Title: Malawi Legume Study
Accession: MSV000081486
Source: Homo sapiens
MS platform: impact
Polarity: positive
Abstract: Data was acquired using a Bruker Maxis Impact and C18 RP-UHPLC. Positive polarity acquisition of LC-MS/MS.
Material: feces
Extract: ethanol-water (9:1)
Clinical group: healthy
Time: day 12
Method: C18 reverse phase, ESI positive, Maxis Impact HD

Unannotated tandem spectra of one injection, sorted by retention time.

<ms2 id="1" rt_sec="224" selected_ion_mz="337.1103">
<m_z>89.954 124.074 126.090 240.939 262.109 266.902 286.033 309.084 315.138 317.145 324.143 325.151 326.155 331.212</m_z>
<intensity>21 44 26 25 42 22 21 27 32 22 100 41 25 61</intensity>
</ms2>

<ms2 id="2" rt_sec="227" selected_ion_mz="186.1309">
<m_z>93.036 99.061 127.096 145.002 145.103 163.003 163.083 163.114 164.076 166.982 181.126 182.128 183.060 186.129</m_z>
<intensity>9 11 24 10 23 10 14 100 10 9 26 13 11 29</intensity>
</ms2>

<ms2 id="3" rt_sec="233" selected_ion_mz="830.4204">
<m_z>132.085 159.094 171.095 246.125 256.170 274.183 315.150 371.171 502.360 557.304 558.317 745.819 765.590 830.430</m_z>
<intensity>11 16 15 14 25 15 23 15 15 25 15 13 11 100</intensity>
</ms2>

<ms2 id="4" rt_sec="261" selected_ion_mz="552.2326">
<m_z>121.100 239.012 395.226 396.236 413.235 414.239 431.242 432.249 493.194 494.194 511.207 529.214 530.224 531.215</m_z>
<intensity>10 8 20 7 26 19 13 7 16 8 26 100 22 9</intensity>
</ms2>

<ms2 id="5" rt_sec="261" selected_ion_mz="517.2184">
<m_z>86.097 142.938 162.113 287.067 342.851 408.379 416.933 435.088 435.761 441.070 459.419 476.163 483.112 517.223</m_z>
<intensity>9 100 11 9 11 11 12 10 10 10 15 12 10 39</intensity>
</ms2>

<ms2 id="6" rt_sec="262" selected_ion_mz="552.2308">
<m_z>251.095 269.105 395.229 413.236 414.248 431.246 432.252 493.194 494.193 511.208 529.217 530.220 531.213 547.228</m_z>
<intensity>11 14 26 40 10 21 9 46 11 40 100 29 10 8</intensity>
</ms2>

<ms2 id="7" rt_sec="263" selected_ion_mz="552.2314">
<m_z>254.991 269.108 395.224 413.236 414.238 431.246 493.200 494.201 511.207 512.205 529.129 529.215 530.220 531.219</m_z>
<intensity>5 5 18 44 14 19 25 9 31 11 5 100 24 8</intensity>
</ms2>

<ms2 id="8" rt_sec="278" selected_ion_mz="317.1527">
<m_z>124.070 126.092 138.093 149.062 150.060 168.102 180.101 181.103 196.071 222.046 240.055 242.073 256.262 303.172</m_z>
<intensity>14 14 15 27 18 11 100 17 20 13 26 18 12 14</intensity>
</ms2>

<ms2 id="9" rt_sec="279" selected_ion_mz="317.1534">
<m_z>120.081 149.058 180.104 181.106 187.149 222.046 223.050 224.061 240.053 242.077 258.064 291.139 303.168 317.150</m_z>
<intensity>10 16 100 15 7 10 7 16 26 8 14 6 20 7</intensity>
</ms2>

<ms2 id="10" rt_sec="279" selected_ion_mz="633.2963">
<m_z>236.058 240.055 254.072 303.177 329.119 347.128 348.133 349.142 359.123 365.140 366.147 401.140 631.275 633.300</m_z>
<intensity>18 23 22 20 24 52 19 25 28 56 30 17 100 79</intensity>
</ms2>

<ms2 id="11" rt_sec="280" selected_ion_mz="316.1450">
<m_z>124.072 134.042 149.057 180.104 181.102 192.081 196.067 222.045 224.062 240.056 258.042 258.066 303.170 304.179</m_z>
<intensity>16 6 20 100 8 6 6 15 8 33 6 12 17 7</intensity>
</ms2>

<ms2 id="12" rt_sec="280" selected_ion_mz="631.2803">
<m_z>206.055 222.045 240.059 254.070 329.116 341.123 347.126 365.139 400.137 401.141 452.183 507.196 508.212 631.274</m_z>
<intensity>14 24 12 15 13 20 68 55 11 21 12 11 42 100</intensity>
</ms2>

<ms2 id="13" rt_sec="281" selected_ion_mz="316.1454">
<m_z>120.085 124.076 149.058 180.055 180.101 204.036 206.052 222.044 240.053 246.155 258.063 262.065 303.173 316.145</m_z>
<intensity>7 17 35 5 100 16 9 13 18 8 17 6 15 12</intensity>
</ms2>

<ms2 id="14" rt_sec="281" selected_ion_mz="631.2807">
<m_z>204.034 224.062 303.176 329.121 347.134 348.136 359.132 365.141 366.141 383.126 401.133 462.204 506.202 631.280</m_z>
<intensity>13 12 28 16 38 16 20 53 32 13 18 12 13 100</intensity>
</ms2>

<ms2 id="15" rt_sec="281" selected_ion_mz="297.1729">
<m_z>125.083 126.094 131.077 132.075 154.077 164.072 166.088 167.090 180.100 194.060 233.100 234.145 235.128 291.177</m_z>
<intensity>24 59 27 14 27 23 100 16 74 13 18 14 20 16</intensity>
</ms2>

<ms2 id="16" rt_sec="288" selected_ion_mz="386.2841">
<m_z>109.099 116.982 144.102 165.164 183.177 262.991 283.224 327.220 343.842 345.724 347.393 351.176 363.108 384.297</m_z>
<intensity>100 33 45 37 56 31 34 34 31 32 30 33 29 31</intensity>
</ms2>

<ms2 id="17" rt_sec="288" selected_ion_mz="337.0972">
<m_z>119.012 180.111 187.066 194.019 198.902 210.128 224.068 235.115 262.106 275.073 298.022 303.168 316.137 324.121</m_z>
<intensity>100 97 68 71 66 68 87 76 87 79 76 74 71 82</intensity>
</ms2>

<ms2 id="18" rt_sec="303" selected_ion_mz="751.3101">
<m_z>379.033 437.195 438.196 447.217 447.811 466.880 551.600 607.629 621.865 643.101 663.083 676.873 680.703 684.471</m_z>
<intensity>10 100 35 10 10 9 11 10 9 9 10 9 13 9</intensity>
</ms2>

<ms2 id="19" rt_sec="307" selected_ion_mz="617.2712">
<m_z>243.942 245.935 246.920 247.931 285.948 289.943 290.934 331.954 393.969 475.993 477.987 494.007 540.004 558.019</m_z>
<intensity>30 40 40 37 33 90 34 100 39 78 59 38 93 55</intensity>
</ms2>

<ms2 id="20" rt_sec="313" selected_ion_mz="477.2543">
<m_z>119.088 147.048 235.116 289.087 413.241 416.125 427.194 431.253 441.710 449.206 449.259 450.255 467.267 472.288</m_z>
<intensity>14 8 10 8 15 8 8 24 8 14 100 21 25 16</intensity>
</ms2>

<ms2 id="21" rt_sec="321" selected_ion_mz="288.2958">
<m_z>193.141 219.048 226.082 231.101 237.027 240.263 240.943 253.257 258.920 261.179 265.017 270.282 271.292 288.292</m_z>
<intensity>11 12 9 15 10 17 9 9 8 9 8 50 11 100</intensity>
</ms2>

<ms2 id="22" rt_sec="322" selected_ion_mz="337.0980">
<m_z>84.959 180.101 182.995 192.955 247.031 265.154 277.157 281.122 292.881 310.978 320.122 324.140 333.173 334.822</m_z>
<intensity>61 56 88 90 59 63 73 78 61 66 88 100 76 78</intensity>
</ms2>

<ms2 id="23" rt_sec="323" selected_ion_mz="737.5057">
<m_z>81.072 184.077 185.066 338.300 491.061 525.195 531.609 562.896 635.382 636.399 675.024 680.631 734.754 737.507</m_z>
<intensity>7 10 7 9 9 8 7 7 9 13 13 7 9 100</intensity>
</ms2>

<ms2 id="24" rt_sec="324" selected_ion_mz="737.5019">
<m_z>169.018 184.070 269.163 285.145 351.149 423.474 456.511 465.990 524.036 525.247 696.913 734.192 735.573 737.502</m_z>
<intensity>4 4 4 4 4 4 4 4 4 4 4 4 8 100</intensity>
</ms2>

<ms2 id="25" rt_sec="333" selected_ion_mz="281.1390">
<m_z>97.108 116.013 133.061 184.075 187.119 192.970 194.176 210.965 215.916 241.038 246.984 247.087 249.269 252.283</m_z>
<intensity>72 52 59 54 54 48 52 76 65 48 100 67 67 48</intensity>
</ms2>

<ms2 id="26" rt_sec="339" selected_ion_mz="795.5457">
<m_z>86.097 146.112 164.068 209.058 212.943 243.187 446.282 512.031 607.700 627.113 756.036 767.029 781.001 795.549</m_z>
<intensity>6 6 6 7 7 8 6 6 7 6 6 6 6 100</intensity>
</ms2>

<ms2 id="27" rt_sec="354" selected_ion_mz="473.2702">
<m_z>81.070 85.026 136.932 313.275 353.048 353.276 415.221 428.228 431.014 433.235 434.245 449.199 470.325 471.338</m_z>
<intensity>10 16 10 19 8 17 21 10 8 100 14 15 41 29</intensity>
</ms2>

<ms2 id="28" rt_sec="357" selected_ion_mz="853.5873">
<m_z>86.098 147.120 199.071 290.071 318.078 421.240 454.301 519.809 543.119 581.959 589.105 774.614 797.999 853.587</m_z>
<intensity>5 5 7 6 7 7 7 5 5 5 5 6 5 100</intensity>
</ms2>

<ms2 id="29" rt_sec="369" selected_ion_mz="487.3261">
<m_z>162.116 167.073 186.001 186.107 228.971 285.297 313.278 411.219 429.245 432.023 447.250 449.195 455.316 487.326</m_z>
<intensity>7 4 4 7 4 4 6 4 13 5 4 5 4 100</intensity>
</ms2>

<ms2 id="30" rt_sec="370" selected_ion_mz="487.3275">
<m_z>104.108 155.011 184.068 219.087 287.148 313.276 314.286 384.072 411.227 429.251 456.778 464.770 485.341 487.327</m_z>
<intensity>15 5 4 5 11 14 5 5 8 13 5 9 4 100</intensity>
</ms2>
